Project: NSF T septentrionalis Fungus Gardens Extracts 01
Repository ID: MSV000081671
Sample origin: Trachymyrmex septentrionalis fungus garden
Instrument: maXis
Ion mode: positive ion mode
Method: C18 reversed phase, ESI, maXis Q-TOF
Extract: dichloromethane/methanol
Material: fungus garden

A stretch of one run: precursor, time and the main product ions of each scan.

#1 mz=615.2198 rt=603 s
dominant (over 40%)	448.2339
intermediate (10 to 40%)	167.9939, 449.2356, 450.2332, 612.3621
minor (up to 10%)	260.2130, 263.2415, 299.2646, 332.9601, 391.3478, 393.3510, 430.2202, 451.2356, 562.3945, 598.4951, 612.3160, 613.3646, 613.4384

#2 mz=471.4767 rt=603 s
dominant (over 40%)	364.3563
intermediate (10 to 40%)	282.2763, 365.3601
minor (up to 10%)	175.0145, 221.2208, 224.2006, 235.2440, 247.2444, 248.2418, 249.1683, 265.2453, 291.2076, 304.2177, 305.2221, 306.2376, 308.2042, 366.3557, 469.3524

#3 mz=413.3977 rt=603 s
dominant (over 40%)	201.1841, 354.3695
intermediate (10 to 40%)	175.1071, 190.1591, 197.1328, 216.0963, 217.1639, 273.2295, 355.3716, 393.3620, 395.3902, 411.3658
minor (up to 10%)	227.1888, 229.2185, 255.2091, 257.2268, 356.4258, 394.3960

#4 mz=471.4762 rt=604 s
dominant (over 40%)	364.3562
intermediate (10 to 40%)	282.2822, 306.2328, 365.3617, 469.3506
minor (up to 10%)	175.0158, 193.1953, 205.1928, 207.2075, 221.2279, 247.2399, 265.2495, 303.2116, 304.2216, 305.2242, 366.3619, 417.4432, 471.4782

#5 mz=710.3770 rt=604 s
dominant (over 40%)	710.3783
minor (up to 10%)	244.1138, 245.1208, 257.1283, 305.1791, 424.2600, 433.3061, 479.2356, 594.3921, 595.3920, 605.4121, 690.5375, 706.5203, 707.4797, 707.5314, 708.3561, 708.4647, 708.5272

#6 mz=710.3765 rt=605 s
dominant (over 40%)	710.3769
minor (up to 10%)	244.1151, 245.1179, 350.1953, 424.2664, 433.3036, 439.3561, 479.2291, 480.3321, 594.3979, 595.4030, 596.4151, 605.4163, 706.5193, 707.5268, 708.3611, 708.4776, 708.5178

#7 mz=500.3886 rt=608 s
dominant (over 40%)	394.3468
intermediate (10 to 40%)	322.2508, 323.2575, 395.3484, 497.4170
minor (up to 10%)	186.0894, 201.1629, 207.1781, 243.1397, 276.1390, 282.2195, 284.2236, 388.2616, 389.2633, 396.3496, 497.3757, 498.3835, 498.4176

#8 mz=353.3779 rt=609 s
dominant (over 40%)	200.1426, 226.1763, 269.2197, 280.3049, 310.2554, 322.2424, 334.3505
intermediate (10 to 40%)	210.1921

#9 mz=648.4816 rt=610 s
dominant (over 40%)	286.1425, 304.1500, 378.2283, 406.2249
intermediate (10 to 40%)	190.1224, 245.1167, 287.1486, 305.1631, 322.1610, 332.2229, 350.1566, 360.2130, 379.2328, 416.2780, 434.2870, 462.2903, 491.3603, 648.4798

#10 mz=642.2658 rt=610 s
dominant (over 40%)	308.2947
intermediate (10 to 40%)	309.2972, 475.2809, 476.2829
minor (up to 10%)	167.9901, 185.1344, 191.1410, 193.1194, 198.1829, 212.2028, 296.1870, 477.2799, 481.4091, 493.3889, 612.4406, 639.4628, 640.3836, 640.4576

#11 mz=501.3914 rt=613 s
dominant (over 40%)	469.3647, 501.3911
intermediate (10 to 40%)	470.3672
minor (up to 10%)	187.1157, 225.1305, 254.1177, 338.1926, 394.3451, 471.3726, 498.4751

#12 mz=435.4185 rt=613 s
dominant (over 40%)	379.3340
intermediate (10 to 40%)	173.1370, 187.1454, 211.1509, 219.2112, 225.1670, 231.2112, 239.1821, 241.1931, 253.1927, 255.2066, 269.2260, 380.3390, 381.3423, 383.3621, 397.3472, 398.3512, 433.3503

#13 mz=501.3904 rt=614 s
dominant (over 40%)	469.3645, 501.3910
intermediate (10 to 40%)	470.3682
minor (up to 10%)	169.0213, 187.1104, 195.1115, 230.1514, 231.1463, 244.1545, 267.0331, 309.1058, 333.2551, 337.2632, 471.3706, 472.3906, 487.3814, 498.4385, 499.3990

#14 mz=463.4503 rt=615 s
dominant (over 40%)	402.3727, 413.4099, 431.4225, 444.4146, 460.3694, 461.3775
intermediate (10 to 40%)	193.1543, 222.0739, 231.1409, 275.2687, 289.2893, 337.3451, 337.3756, 354.3046, 387.3884, 401.4246, 414.4102, 426.4194

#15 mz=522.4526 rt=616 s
dominant (over 40%)	381.3492, 409.3472, 522.4526
intermediate (10 to 40%)	183.1154, 199.1427, 235.2048, 254.0781, 261.2533, 269.1908, 269.2260, 382.3535, 382.3725, 391.3406, 441.3744, 442.3715, 443.3832, 455.3858, 520.3693

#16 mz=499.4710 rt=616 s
dominant (over 40%)	413.4141
intermediate (10 to 40%)	414.4182, 431.4240, 432.4288
minor (up to 10%)	175.1474, 189.1631, 203.1803, 317.3201, 331.3338, 332.3353, 333.3467, 345.3499, 347.3690, 349.3456, 373.3833, 387.3954, 389.4147, 469.3629

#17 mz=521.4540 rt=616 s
dominant (over 40%)	521.4553
intermediate (10 to 40%)	441.3742
minor (up to 10%)	189.1695, 213.1636, 250.1734, 254.0751, 273.2216, 303.2288, 375.2919, 391.3479, 400.3523, 418.9073, 442.3652, 454.4004, 477.9160, 518.4402, 519.4008, 519.4453

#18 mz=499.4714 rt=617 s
dominant (over 40%)	413.4132, 431.4238
intermediate (10 to 40%)	331.3373, 414.4161, 432.4268
minor (up to 10%)	175.1465, 179.1408, 189.1641, 190.1653, 203.1779, 289.2901, 317.3253, 343.3376, 347.3657, 349.3493, 363.3636, 387.3967, 415.4206

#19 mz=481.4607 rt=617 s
dominant (over 40%)	479.4410
intermediate (10 to 40%)	205.1989, 221.1951, 227.1741, 244.1198, 247.1172, 257.1880, 289.0452, 314.2580, 319.3145, 344.3009, 357.3542, 406.2411, 413.4384, 414.4156, 432.4162, 479.2368, 481.4571

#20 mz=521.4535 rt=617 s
dominant (over 40%)	521.4538
intermediate (10 to 40%)	199.1431, 239.1793, 381.3564, 383.3626, 391.3332, 423.3569, 441.3654, 455.3796, 455.3975
minor (up to 10%)	180.0835, 193.2004, 227.1724, 318.2658, 331.3002, 357.2753, 382.3633, 409.3495

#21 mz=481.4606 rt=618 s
dominant (over 40%)	318.2285, 479.4403
intermediate (10 to 40%)	191.1787, 219.2056, 221.1277, 229.0199, 245.1388, 277.2309, 311.2436, 370.3553, 376.4138, 387.3854, 403.4292, 406.2465, 413.4130, 422.3931, 431.4140, 446.3754

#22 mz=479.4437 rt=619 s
dominant (over 40%)	479.4412
intermediate (10 to 40%)	207.0268, 216.0548, 235.1221, 270.2712, 285.1151, 297.2177, 301.2592, 349.3341, 349.7813, 353.3542, 364.1116, 381.1734, 404.2477, 408.2459, 429.4160, 434.2417, 444.3616

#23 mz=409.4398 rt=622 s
dominant (over 40%)	368.3866
intermediate (10 to 40%)	243.1765, 253.2021, 256.2561, 269.1856, 369.3926
minor (up to 10%)	173.0896, 191.1829, 201.1637, 202.1695, 254.1922, 270.1964, 273.2629, 293.3036, 295.2036, 326.3530, 355.2964, 375.4008

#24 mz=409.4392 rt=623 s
dominant (over 40%)	326.3416, 368.3854
intermediate (10 to 40%)	173.1357, 271.2008, 327.3478, 369.3874
minor (up to 10%)	197.1287, 198.1433, 217.1932, 225.1680, 257.2289, 287.2367, 313.2510, 328.3589, 365.2390, 365.3234, 368.7775, 407.3761

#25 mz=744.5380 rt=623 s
dominant (over 40%)	744.5358
intermediate (10 to 40%)	308.1494, 684.5172, 742.4022
minor (up to 10%)	244.1256, 251.0885, 253.1071, 269.0956, 290.1413, 291.1435, 309.1550, 572.3921, 603.5322, 632.4106, 685.5244, 709.3657, 741.3968, 742.5229

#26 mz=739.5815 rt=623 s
dominant (over 40%)	308.1481
intermediate (10 to 40%)	244.1315, 290.1389, 309.1524
minor (up to 10%)	216.1390, 217.1232, 234.1495, 262.1458, 272.1267, 280.1544, 288.1280, 291.1391, 306.1357, 307.1366, 326.1635, 599.4957, 600.5052, 708.3580

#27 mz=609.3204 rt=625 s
dominant (over 40%)	245.2279, 442.3345
intermediate (10 to 40%)	175.1453, 207.1708, 225.1216, 255.2362, 259.2020, 263.2370, 264.2363, 308.2971, 309.3434, 310.3157, 313.2739, 324.3235, 443.3322, 606.4717, 607.2787, 607.4709

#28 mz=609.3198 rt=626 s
dominant (over 40%)	245.2240, 263.2366, 442.3346
intermediate (10 to 40%)	183.0953, 261.2177, 277.2127, 308.2942, 309.3041, 310.3043, 368.2638, 443.3351, 577.4717, 606.6024, 607.4490, 609.3134
minor (up to 10%)	179.1495, 246.2276, 259.1159

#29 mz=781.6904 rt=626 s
dominant (over 40%)	184.0715, 237.2214, 473.4300, 491.4479
intermediate (10 to 40%)	195.0031, 219.2100, 238.2242, 255.2309, 308.1468, 474.4295, 492.4480, 509.4518, 591.5315, 593.3672, 693.9918, 719.5134, 778.5620, 779.5294

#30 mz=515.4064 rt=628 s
dominant (over 40%)	483.3797, 515.4070
intermediate (10 to 40%)	484.3823
minor (up to 10%)	204.1344, 294.1908, 463.4076, 481.3517, 485.3830, 495.4632, 512.4530, 513.4115

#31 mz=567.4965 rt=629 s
dominant (over 40%)	217.1971, 282.2853
intermediate (10 to 40%)	235.2090, 236.2052, 253.2141, 276.2032, 283.2886, 286.2000, 309.2260, 309.3224, 310.3071, 313.2753, 320.2916, 411.3588, 501.4850, 550.4799, 564.4672, 565.4625

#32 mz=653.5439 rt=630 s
dominant (over 40%)	264.1235
intermediate (10 to 40%)	192.1360, 236.1268, 265.1235, 282.1321
minor (up to 10%)	190.1217, 191.1295, 193.1446, 218.1137, 220.0915, 260.2389, 262.1045, 266.1277, 283.1356, 287.2364, 380.3232, 650.4690, 651.4506

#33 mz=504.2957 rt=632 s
dominant (over 40%)	167.9936
intermediate (10 to 40%)	168.9966, 169.9818, 179.1925, 182.1691, 189.1663, 221.2241, 245.2277, 261.1468, 263.2430, 338.2599, 464.5454, 471.3981, 501.3369, 501.4218, 502.3854, 502.4272
minor (up to 10%)	416.3132

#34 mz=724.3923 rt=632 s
dominant (over 40%)	724.3917
intermediate (10 to 40%)	666.5295
minor (up to 10%)	200.0936, 244.1142, 267.0956, 290.1340, 382.2211, 396.2722, 400.2377, 424.3412, 442.2840, 554.4071, 555.4076, 667.5353, 720.5784, 721.5576, 721.6093, 722.5813

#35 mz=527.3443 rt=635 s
dominant (over 40%)	527.3433
intermediate (10 to 40%)	243.1345
minor (up to 10%)	171.1173, 207.1768, 244.1391, 247.2090, 248.0636, 262.1264, 263.1234, 399.4085, 415.2202, 455.2445, 456.2542, 488.2463, 510.3800, 525.3500, 525.4027, 525.4558

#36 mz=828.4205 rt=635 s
dominant (over 40%)	828.4165
minor (up to 10%)	217.1062, 248.1030, 293.2181, 309.2834, 345.2107, 351.2510, 364.1664, 389.2138, 397.3380, 411.3581, 433.2545, 482.3016, 584.3898, 620.4070, 825.5612, 825.6011, 826.6561

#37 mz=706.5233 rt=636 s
dominant (over 40%)	706.5207
intermediate (10 to 40%)	177.0876, 217.1036, 265.1791, 336.2209, 337.2341, 348.1777, 356.0731, 411.3680, 433.3008, 548.3937, 551.4097, 564.5062, 604.4580, 703.4016, 703.5208, 704.5233, 704.6053

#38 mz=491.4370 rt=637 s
dominant (over 40%)	284.2935, 366.3719
intermediate (10 to 40%)	367.3726, 491.4410
minor (up to 10%)	188.0896, 211.1671, 230.1549, 259.1710, 285.3016, 286.3008, 301.2765, 302.2952, 309.2149, 321.2593, 368.3822, 444.3517, 458.3624, 489.4239

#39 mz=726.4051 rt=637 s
dominant (over 40%)	724.3914, 726.4055
minor (up to 10%)	213.1649, 234.1074, 244.1103, 251.1648, 257.2223, 277.1857, 299.1562, 317.3113, 401.3198, 445.3190, 475.3649, 481.3271, 666.5204, 723.5291, 723.5714, 724.5412

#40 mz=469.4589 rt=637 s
dominant (over 40%)	415.4264, 416.4288
intermediate (10 to 40%)	175.1510, 221.1901, 233.1367, 261.2611, 303.3053, 319.0214, 373.3802, 402.2998, 452.3373
minor (up to 10%)	177.1616, 303.1627, 345.3520, 399.7944, 413.3334, 451.4674, 467.4364

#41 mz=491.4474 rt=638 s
dominant (over 40%)	284.2912, 366.3726
intermediate (10 to 40%)	285.2956, 367.3759, 489.4224
minor (up to 10%)	175.1452, 184.1213, 193.0970, 193.2026, 224.1566, 251.1245, 280.1988, 281.1873, 312.2267, 361.1656, 375.3646, 429.4173, 488.4513

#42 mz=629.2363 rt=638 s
dominant (over 40%)	462.2479
intermediate (10 to 40%)	167.9937, 463.2521, 464.2429
minor (up to 10%)	183.1351, 245.2321, 263.2357, 265.1963, 279.2352, 285.0090, 319.2223, 333.9695, 355.0709, 358.1564, 371.2122, 375.2530, 627.3764, 627.4562

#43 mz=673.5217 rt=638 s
dominant (over 40%)	177.0889, 193.1234, 265.1770, 337.2348
intermediate (10 to 40%)	338.2351, 425.3222, 497.3836, 498.3853, 673.5171
minor (up to 10%)	177.1330, 178.0850, 194.1214, 266.1787, 281.2083, 313.2744, 426.3265, 670.5075, 671.5082

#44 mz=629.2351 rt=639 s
dominant (over 40%)	462.2489
intermediate (10 to 40%)	167.9962, 463.2539
minor (up to 10%)	168.0436, 168.9926, 169.9881, 226.0386, 279.2402, 313.2759, 319.2229, 323.2937, 347.2123, 349.1901, 464.2429, 465.2531, 626.3797, 627.3916, 627.4745

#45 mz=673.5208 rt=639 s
dominant (over 40%)	177.0885, 265.1771, 337.2353
intermediate (10 to 40%)	193.1194, 425.3268, 497.3841, 575.5023, 673.5170
minor (up to 10%)	178.0864, 179.0837, 209.1515, 263.0947, 281.2074, 338.2365, 339.2366, 355.2404, 670.5096, 671.4913

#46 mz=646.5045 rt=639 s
dominant (over 40%)	177.0883, 193.1196, 337.2367, 338.2362, 377.3196
intermediate (10 to 40%)	178.0927, 251.1785, 351.2539, 353.2892, 378.3220, 497.3820, 498.3788, 644.4847
minor (up to 10%)	191.1033, 195.1187, 355.2505, 393.3163, 643.5021

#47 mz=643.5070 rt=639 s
dominant (over 40%)	177.0905, 193.1212, 337.2335, 497.3805
intermediate (10 to 40%)	178.0892, 194.1208, 265.1732, 338.2427, 353.2625, 365.1981, 377.3203, 378.3340, 498.3857, 643.4976
minor (up to 10%)	251.1726, 339.2381, 609.4558, 641.4965

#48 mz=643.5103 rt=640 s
dominant (over 40%)	177.0880, 193.1196, 337.2361, 497.3766
intermediate (10 to 40%)	178.0917, 209.1483, 338.2340, 353.2639, 377.3195, 498.3790
minor (up to 10%)	194.1161, 265.1787, 355.2387, 365.2090, 411.3587, 641.4174, 641.4645, 641.5187

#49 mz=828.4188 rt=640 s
dominant (over 40%)	828.4225
minor (up to 10%)	210.1900, 227.1264, 248.1031, 254.1648, 260.1335, 325.1624, 340.1957, 360.1700, 447.2915, 517.3769, 526.3471, 549.1980, 596.2670, 646.6140, 709.5453, 825.5425, 826.4840

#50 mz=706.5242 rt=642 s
dominant (over 40%)	706.5236
intermediate (10 to 40%)	437.3435, 563.5020, 594.4014, 595.4025, 703.5086, 704.5150
minor (up to 10%)	252.1986, 266.1681, 355.0788, 362.1932, 364.2807, 379.3236, 433.3106, 604.4540, 703.5795, 704.4244, 704.6083

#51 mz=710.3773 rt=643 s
dominant (over 40%)	710.3781
minor (up to 10%)	362.1916, 429.2727, 437.3419, 438.3399, 474.3017, 474.3258, 475.3264, 482.2722, 530.3734, 573.4832, 586.4380, 594.3961, 706.5201, 707.5292, 707.6092, 708.3590, 708.5411

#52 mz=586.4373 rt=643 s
dominant (over 40%)	474.3131
intermediate (10 to 40%)	362.1841, 418.2505, 475.3171, 530.3724, 531.3790
minor (up to 10%)	189.1665, 235.2075, 243.2142, 253.2160, 265.2099, 279.2173, 306.1276, 333.2352, 334.2622, 419.2505, 420.2613, 566.5176

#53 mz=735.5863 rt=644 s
dominant (over 40%)	391.2609
intermediate (10 to 40%)	279.1317, 392.2605, 409.2619, 521.3923, 652.5374, 735.5855
minor (up to 10%)	182.0876, 392.2990, 410.2908, 427.2739, 530.3839, 592.5535, 607.4139, 623.4697, 651.5377, 733.4072, 733.5258

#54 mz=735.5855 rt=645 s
dominant (over 40%)	391.2608
intermediate (10 to 40%)	207.2101, 363.2729, 392.2607, 409.2711, 411.3689, 427.2938, 521.4008, 522.3909, 623.4583, 651.5304, 733.5260, 735.5753
minor (up to 10%)	179.1158, 245.1418, 251.1746, 677.4712, 704.6193

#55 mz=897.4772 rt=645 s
dominant (over 40%)	563.2282, 619.2845, 675.3539
intermediate (10 to 40%)	265.0978, 415.1741, 564.2300, 565.2267, 620.2962, 677.3599
minor (up to 10%)	232.1547, 250.2028, 269.1573, 440.1597, 443.1993, 449.2643, 453.2338, 767.3304, 866.9070

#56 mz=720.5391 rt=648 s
dominant (over 40%)	720.5419
intermediate (10 to 40%)	206.1666, 228.1375, 238.1232, 249.1075, 263.2423, 297.1780, 452.3057, 453.2930, 502.4020, 548.3939, 564.4225, 577.5194, 609.4224, 660.5236, 717.4240, 717.4955, 718.5218

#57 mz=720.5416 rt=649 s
dominant (over 40%)	608.4175, 720.5399
intermediate (10 to 40%)	234.1502, 243.1416, 373.2065, 392.2849, 452.3077, 453.2960, 496.2772, 548.3999, 564.4229, 565.4240, 577.5132, 628.4670, 689.4409, 717.5501
minor (up to 10%)	240.0887, 339.2856

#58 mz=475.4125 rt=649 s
dominant (over 40%)	195.1132
intermediate (10 to 40%)	175.1421, 289.2971, 311.2688, 327.2989, 357.3231, 361.2757, 376.3921, 413.3754, 423.4193, 426.4017, 430.4073, 442.3699, 454.3610, 456.3815, 457.3910, 472.4028, 473.3838

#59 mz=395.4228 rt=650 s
dominant (over 40%)	277.0725, 376.3820, 393.3135

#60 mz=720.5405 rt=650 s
dominant (over 40%)	608.4133, 720.5414
intermediate (10 to 40%)	496.2870, 609.4171
minor (up to 10%)	278.1346, 324.1386, 384.1669, 390.2662, 436.2731, 465.2987, 497.2917, 548.3904, 549.3958, 577.5144, 610.4224, 680.5766, 717.5618, 718.5189

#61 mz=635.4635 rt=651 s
dominant (over 40%)	635.4639
intermediate (10 to 40%)	632.5104, 633.4937
minor (up to 10%)	198.0933, 219.1738, 225.1156, 265.1578, 283.2104, 283.2642, 295.1826, 297.2790, 313.2866, 366.2672, 367.2600, 376.3170, 533.2189, 632.4545, 633.6177

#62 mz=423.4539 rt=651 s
dominant (over 40%)	340.3562
intermediate (10 to 40%)	341.3568
minor (up to 10%)	217.1877, 279.9417, 340.8999, 342.3693, 343.3669, 344.2924, 361.3589, 421.2102

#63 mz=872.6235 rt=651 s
dominant (over 40%)	872.6205
intermediate (10 to 40%)	870.6104
minor (up to 10%)	205.0784, 261.1437, 263.1100, 305.1044, 309.1423, 327.1339, 327.1919, 363.1731, 404.2074, 461.2865, 573.3909, 641.3846, 668.4284, 738.5352, 868.4715, 870.4791

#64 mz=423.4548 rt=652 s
dominant (over 40%)	340.3573
intermediate (10 to 40%)	341.3639
minor (up to 10%)	235.1038, 375.3976, 421.2065

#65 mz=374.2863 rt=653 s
dominant (over 40%)	374.2852
minor (up to 10%)	372.2615

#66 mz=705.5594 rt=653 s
dominant (over 40%)	705.5627
intermediate (10 to 40%)	269.1866, 465.3558, 563.5026, 593.3223, 594.3952, 703.4204, 703.5270
minor (up to 10%)	259.1392, 265.1771, 323.1411, 332.2847, 410.3784, 418.2646, 487.3438, 500.3940, 516.2753, 654.3979

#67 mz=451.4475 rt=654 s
dominant (over 40%)	434.3792
intermediate (10 to 40%)	217.0872, 227.1748, 258.1445, 322.1269, 350.1694, 367.2921, 433.2628, 435.3845, 435.4233, 436.3917, 438.1283, 448.4503, 449.2436, 449.3986

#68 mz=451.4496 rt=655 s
dominant (over 40%)	434.3793
intermediate (10 to 40%)	368.4006, 435.3848, 449.1975
minor (up to 10%)	181.1570, 187.0406, 312.3262, 334.2968, 346.9130, 354.3675, 356.2799, 378.3070, 392.3199, 401.4055, 420.3300, 436.3652, 448.4053, 449.4093

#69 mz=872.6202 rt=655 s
dominant (over 40%)	872.6257
intermediate (10 to 40%)	210.1433, 299.2028, 677.5326, 870.6032
minor (up to 10%)	199.0684, 265.1992, 267.1587, 313.2705, 323.1148, 347.2502, 397.3326, 436.7880, 437.2184, 523.3946, 575.4924, 680.3513, 701.4670

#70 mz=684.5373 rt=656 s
dominant (over 40%)	239.0539
intermediate (10 to 40%)	193.0510, 221.0432, 240.0565
minor (up to 10%)	180.1432, 182.1953, 194.0484, 197.1247, 211.0779, 231.2026, 239.0942, 257.0691, 265.1102, 295.1162, 312.1831, 341.3030, 351.1753, 649.4779

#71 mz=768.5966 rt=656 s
dominant (over 40%)	294.1353, 350.1984, 424.2753, 480.3333, 554.4102
intermediate (10 to 40%)	195.0062, 278.1364, 312.1549, 322.1252, 362.2365, 368.2026, 415.2897, 442.2718, 481.3025, 481.3314, 513.3339, 765.5403, 768.5891

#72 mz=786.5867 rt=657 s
dominant (over 40%)	786.5842
intermediate (10 to 40%)	184.0719, 784.5728
minor (up to 10%)	183.1358, 195.0051, 204.1525, 229.1078, 261.0714, 290.1382, 293.1421, 304.9956, 331.2271, 373.1976, 376.1829, 441.3798, 444.3410, 675.4520, 733.5132

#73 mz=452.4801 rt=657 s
dominant (over 40%)	434.3801, 452.4794
intermediate (10 to 40%)	435.3829
minor (up to 10%)	182.0251, 241.1986, 256.2663, 261.0778, 272.2079, 292.3002, 302.2592, 350.3354, 391.3274, 396.4239, 399.3911, 436.3773, 440.3473, 450.2027, 450.4111

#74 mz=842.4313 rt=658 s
dominant (over 40%)	842.4360
intermediate (10 to 40%)	316.2026, 761.6080, 762.6099
minor (up to 10%)	245.1229, 249.1154, 305.1490, 376.1810, 378.1793, 390.2284, 494.2303, 712.3359, 763.6112, 784.5685, 824.4127, 839.5511, 839.6432, 840.6469
